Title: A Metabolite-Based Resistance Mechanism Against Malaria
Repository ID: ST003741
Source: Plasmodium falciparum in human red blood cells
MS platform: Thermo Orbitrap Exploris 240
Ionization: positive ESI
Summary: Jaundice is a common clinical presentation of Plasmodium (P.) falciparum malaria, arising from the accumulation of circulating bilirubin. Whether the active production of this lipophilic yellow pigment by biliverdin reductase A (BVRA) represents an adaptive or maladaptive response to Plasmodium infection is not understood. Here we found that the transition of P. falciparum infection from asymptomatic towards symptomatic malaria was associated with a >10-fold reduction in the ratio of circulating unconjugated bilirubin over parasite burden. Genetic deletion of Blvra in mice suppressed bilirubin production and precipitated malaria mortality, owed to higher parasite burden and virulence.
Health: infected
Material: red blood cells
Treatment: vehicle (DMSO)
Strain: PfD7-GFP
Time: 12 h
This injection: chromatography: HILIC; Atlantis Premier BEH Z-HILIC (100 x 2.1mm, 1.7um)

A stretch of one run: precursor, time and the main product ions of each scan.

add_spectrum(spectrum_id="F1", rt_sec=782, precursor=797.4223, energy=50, peak_mz=[581.0092,613.6761,600.1176,506.8881,631.3839,440.4276,407.5909,562.6544,674.9664,456.0534,712.5182,734.1191,653.7380,571.9032,455.0076,427.1904,563.5558,574.2578,586.5396,444.6520,534.1674], intensity=[999,985,927,924,871,831,825,820,815,811,806,778,765,759,729,702,700,696,694,691,668])

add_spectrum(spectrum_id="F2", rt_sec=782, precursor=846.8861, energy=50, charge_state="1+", peak_mz=[110.0711,129.1018,120.0807,736.7545], intensity=[999,376,353,164])

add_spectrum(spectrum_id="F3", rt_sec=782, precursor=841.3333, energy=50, peak_mz=[459.4031,654.3597], intensity=[999,876])

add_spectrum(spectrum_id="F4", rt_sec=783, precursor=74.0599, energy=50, peak_mz=[46.0650,74.0602], intensity=[999,71])

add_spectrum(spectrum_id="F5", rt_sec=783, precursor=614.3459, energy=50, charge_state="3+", peak_mz=[1417.3550,1710.2714,1346.9357,250.7283,180.1398], intensity=[999,760,743,735,581])

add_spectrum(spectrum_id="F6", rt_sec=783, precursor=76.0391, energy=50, peak_mz=[69.9823,44.0454,70.2158,57.7093], intensity=[999,917,842,815])

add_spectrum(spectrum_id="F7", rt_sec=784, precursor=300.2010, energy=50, peak_mz=[261.1805,241.2519,177.8631], intensity=[999,953,903])

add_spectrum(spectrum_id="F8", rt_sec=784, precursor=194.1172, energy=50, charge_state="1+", peak_mz=[135.0440,194.1175,107.0495,58.0651], intensity=[999,717,328,310])

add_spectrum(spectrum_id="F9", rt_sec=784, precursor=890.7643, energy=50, peak_mz=[654.3562,767.4426,786.4351], intensity=[999,907,858])

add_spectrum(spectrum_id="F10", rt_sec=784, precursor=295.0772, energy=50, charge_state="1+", peak_mz=[255.3532,118.3591,59.5225], intensity=[999,806,758])

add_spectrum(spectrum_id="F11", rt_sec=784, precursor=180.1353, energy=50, peak_mz=[73.0750,74.0787,61.0590,180.1361,94.0663,54.9170], intensity=[999,624,345,298,187,182])

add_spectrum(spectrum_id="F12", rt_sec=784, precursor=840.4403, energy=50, peak_mz=[110.0712,129.1022,120.0809,117.2514,118.6769,126.7049,139.7225], intensity=[999,266,185,161,157,157,141])

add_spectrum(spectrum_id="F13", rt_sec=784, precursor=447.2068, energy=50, peak_mz=[130.7399,123.3380,90.3313], intensity=[999,794,729])

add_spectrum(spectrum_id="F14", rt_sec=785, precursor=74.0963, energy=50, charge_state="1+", peak_mz=[74.0963,46.0650], intensity=[999,104])

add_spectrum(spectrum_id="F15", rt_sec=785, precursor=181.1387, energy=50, peak_mz=[74.0785,61.0589,181.1389,121.0872,135.1141,164.1123,76.0940,117.1037,75.0624], intensity=[999,365,214,200,91,61,37,31,17])

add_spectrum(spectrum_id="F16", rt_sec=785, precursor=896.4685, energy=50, peak_mz=[896.4054,1750.7831,2257.5020], intensity=[999,709,680])

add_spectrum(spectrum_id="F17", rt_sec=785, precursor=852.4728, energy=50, peak_mz=[110.0711,120.0807,735.9021,129.1024], intensity=[999,396,272,256])

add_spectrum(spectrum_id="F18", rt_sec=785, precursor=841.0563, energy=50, peak_mz=[460.6385,594.2863], intensity=[999,951])

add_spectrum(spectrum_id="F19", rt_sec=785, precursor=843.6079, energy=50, peak_mz=[110.0710,129.1027,93.0444], intensity=[999,255,171])

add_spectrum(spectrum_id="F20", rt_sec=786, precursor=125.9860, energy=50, peak_mz=[108.0446,85.7642,68.0900,81.8076,67.5158], intensity=[999,833,760,697,683])

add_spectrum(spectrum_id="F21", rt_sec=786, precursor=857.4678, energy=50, peak_mz=[855.1783,838.6707], intensity=[999,984])

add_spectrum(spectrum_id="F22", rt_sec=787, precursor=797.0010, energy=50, peak_mz=[457.6642], intensity=[999])

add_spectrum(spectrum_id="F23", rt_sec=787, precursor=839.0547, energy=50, peak_mz=[175.4445,121.4949,141.1266,284.1046,286.4402,146.1528], intensity=[999,968,845,800,794,787])

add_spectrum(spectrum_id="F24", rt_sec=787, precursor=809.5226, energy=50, peak_mz=[743.1566,299.6872,746.8207,508.4555], intensity=[999,973,931,892])

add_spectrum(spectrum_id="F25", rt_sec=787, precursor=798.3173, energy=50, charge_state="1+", peak_mz=[110.0716,84.0803,86.0967,120.0814,214.9843,144.9847], intensity=[999,604,429,393,326,292])

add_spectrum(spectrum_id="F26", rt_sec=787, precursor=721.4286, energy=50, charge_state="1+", peak_mz=[110.0715,84.0807,86.0966,406.9423,128.0356,404.1400,80.0691], intensity=[999,770,406,385,351,333,323])

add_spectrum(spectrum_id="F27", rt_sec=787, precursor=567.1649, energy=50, peak_mz=[197.0998,414.1256,189.9520,341.9985], intensity=[999,975,930,879])

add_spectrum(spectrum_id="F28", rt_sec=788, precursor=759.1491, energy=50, peak_mz=[533.9759,672.6856], intensity=[999,757])

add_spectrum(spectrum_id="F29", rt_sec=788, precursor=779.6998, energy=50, peak_mz=[5785.5786,4529.9639,2169.6667,1173.7596,1210.1609], intensity=[999,768,680,638,603])

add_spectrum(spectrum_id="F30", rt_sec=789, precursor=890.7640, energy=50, peak_mz=[890.7742,654.3653], intensity=[999,978])

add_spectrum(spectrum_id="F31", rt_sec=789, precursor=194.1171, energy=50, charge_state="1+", peak_mz=[135.0440,194.1176,58.0651,107.0493,146.1824], intensity=[999,656,394,259,74])

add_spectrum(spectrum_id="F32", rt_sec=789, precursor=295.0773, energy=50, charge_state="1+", peak_mz=[197.0997,125.3562,97.4607,71.4732,70.0655], intensity=[999,976,964,870,846])

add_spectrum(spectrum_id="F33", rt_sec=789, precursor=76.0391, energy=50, peak_mz=[76.0393,60.5738,62.8598,65.9464,61.8761], intensity=[999,875,811,810,723])

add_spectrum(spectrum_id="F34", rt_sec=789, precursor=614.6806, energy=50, peak_mz=[84.0810,129.1024,70.0652,72.0810,474.8522], intensity=[999,779,692,631,504])

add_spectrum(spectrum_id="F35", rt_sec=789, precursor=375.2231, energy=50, peak_mz=[117.1024,375.2246,100.0759,58.0651,155.8096,151.1663,191.1686,101.8600], intensity=[999,977,538,477,476,414,384,378])

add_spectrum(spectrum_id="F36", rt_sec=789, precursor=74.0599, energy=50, peak_mz=[46.0650,74.0600], intensity=[999,48])

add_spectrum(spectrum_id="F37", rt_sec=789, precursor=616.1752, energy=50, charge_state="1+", peak_mz=[616.1757,498.1503,557.1635,497.1429,75.9473,213.1425,487.9753,150.0706,69.9775], intensity=[999,982,876,848,285,253,242,238,229])

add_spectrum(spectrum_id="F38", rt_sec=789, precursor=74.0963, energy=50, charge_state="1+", peak_mz=[74.0964,46.0651], intensity=[999,110])

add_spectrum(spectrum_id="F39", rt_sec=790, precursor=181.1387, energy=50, peak_mz=[74.0784,61.0588,181.1389,121.0872,135.1144,164.1122,76.0943,117.1036,87.9507,150.9866,43.0690], intensity=[999,342,240,196,98,56,46,37,26,23,22])

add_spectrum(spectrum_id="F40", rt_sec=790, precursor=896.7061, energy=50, peak_mz=[2100.7891,1568.1506,1130.5703,1055.5897,1360.8611], intensity=[999,976,923,901,808])

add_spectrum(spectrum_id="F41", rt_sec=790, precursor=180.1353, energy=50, peak_mz=[59.9113,108.2295,77.7737,78.3485], intensity=[999,978,860,857])

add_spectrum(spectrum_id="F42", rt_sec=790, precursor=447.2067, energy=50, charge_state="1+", peak_mz=[356.9810,83.5557,69.8932,109.5895], intensity=[999,876,868,828])

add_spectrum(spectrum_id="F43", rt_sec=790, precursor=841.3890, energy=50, peak_mz=[654.3628,646.3279,767.4416,517.8339], intensity=[999,768,722,658])

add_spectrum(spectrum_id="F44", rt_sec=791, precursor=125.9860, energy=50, peak_mz=[108.0450,84.9592,103.0121], intensity=[999,776,736])

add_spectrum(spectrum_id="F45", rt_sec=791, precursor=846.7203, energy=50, peak_mz=[110.0708,129.1027,120.0814,199.1138], intensity=[999,239,150,117])

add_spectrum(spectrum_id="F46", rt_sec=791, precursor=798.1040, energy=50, peak_mz=[110.0713,84.0807,129.1029,376.7185,151.8486,359.9564,151.9662,412.9934,103.8737,86.0963,120.0810], intensity=[999,597,427,389,350,350,343,340,336,325,316])

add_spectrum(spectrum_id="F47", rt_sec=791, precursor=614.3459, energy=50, peak_mz=[70.0651,468.0818,240.6034,252.6514,94.4488,185.7439], intensity=[999,986,904,863,860,824])

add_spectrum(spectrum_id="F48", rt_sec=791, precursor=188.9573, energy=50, peak_mz=[106.9044,94.1496,131.2325,60.1549,87.6839,56.9872], intensity=[999,434,406,397,391,373])

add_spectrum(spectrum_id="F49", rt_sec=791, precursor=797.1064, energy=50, peak_mz=[654.3552,722.9579], intensity=[999,892])

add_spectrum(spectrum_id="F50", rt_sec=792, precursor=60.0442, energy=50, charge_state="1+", peak_mz=[60.0443,43.0178,42.0338], intensity=[999,352,23])

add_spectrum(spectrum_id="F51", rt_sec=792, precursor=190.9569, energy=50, peak_mz=[108.9043,157.1904,53.4695,53.6286,110.6146,154.8743,49.4492,49.7043], intensity=[999,419,418,369,364,362,350,344])

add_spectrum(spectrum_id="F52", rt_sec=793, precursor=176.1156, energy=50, peak_mz=[71.0684,70.0651,60.0554,117.0741], intensity=[999,847,540,205])

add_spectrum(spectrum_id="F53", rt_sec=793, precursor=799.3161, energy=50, peak_mz=[110.0710,84.0807,86.0964,118.8430], intensity=[999,674,442,191])

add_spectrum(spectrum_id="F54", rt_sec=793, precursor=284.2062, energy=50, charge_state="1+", peak_mz=[93.1747,106.4758,142.7854,60.6914,94.5219,79.6673], intensity=[999,950,915,763,735,708])

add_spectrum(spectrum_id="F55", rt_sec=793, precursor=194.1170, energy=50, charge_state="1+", peak_mz=[135.0440,194.1166,58.0651,107.0490,89.0818], intensity=[999,538,398,316,66])

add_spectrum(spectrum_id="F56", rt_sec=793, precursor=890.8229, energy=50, peak_mz=[767.4444,890.8220,546.2627,811.6553], intensity=[999,627,577,409])

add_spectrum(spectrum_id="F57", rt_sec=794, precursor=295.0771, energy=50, peak_mz=[214.5305,94.5686,275.4940,171.7502,68.9532,123.0607], intensity=[999,975,902,851,744,715])

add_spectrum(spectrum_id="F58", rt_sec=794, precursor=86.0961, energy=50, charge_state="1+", peak_mz=[86.0966,86.0600], intensity=[999,394])

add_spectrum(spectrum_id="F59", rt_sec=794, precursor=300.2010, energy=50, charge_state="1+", peak_mz=[197.7563,94.8289,103.2320,182.9134,111.2128,201.6710], intensity=[999,852,839,835,824,743])

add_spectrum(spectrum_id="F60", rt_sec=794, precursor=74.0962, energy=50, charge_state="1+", peak_mz=[74.0964,46.0650], intensity=[999,111])

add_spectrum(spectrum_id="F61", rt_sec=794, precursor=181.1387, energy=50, peak_mz=[74.0785,61.0589,43.9837,111.9848,93.0466], intensity=[999,447,188,184,168])

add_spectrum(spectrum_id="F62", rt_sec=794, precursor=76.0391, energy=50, peak_mz=[76.0394,44.3063,43.5032,51.6811,40.1431], intensity=[999,635,545,522,494])

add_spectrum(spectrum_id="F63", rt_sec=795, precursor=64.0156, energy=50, peak_mz=[58.9101,62.4543,41.2887,60.3739,50.4926], intensity=[999,926,903,837,830])
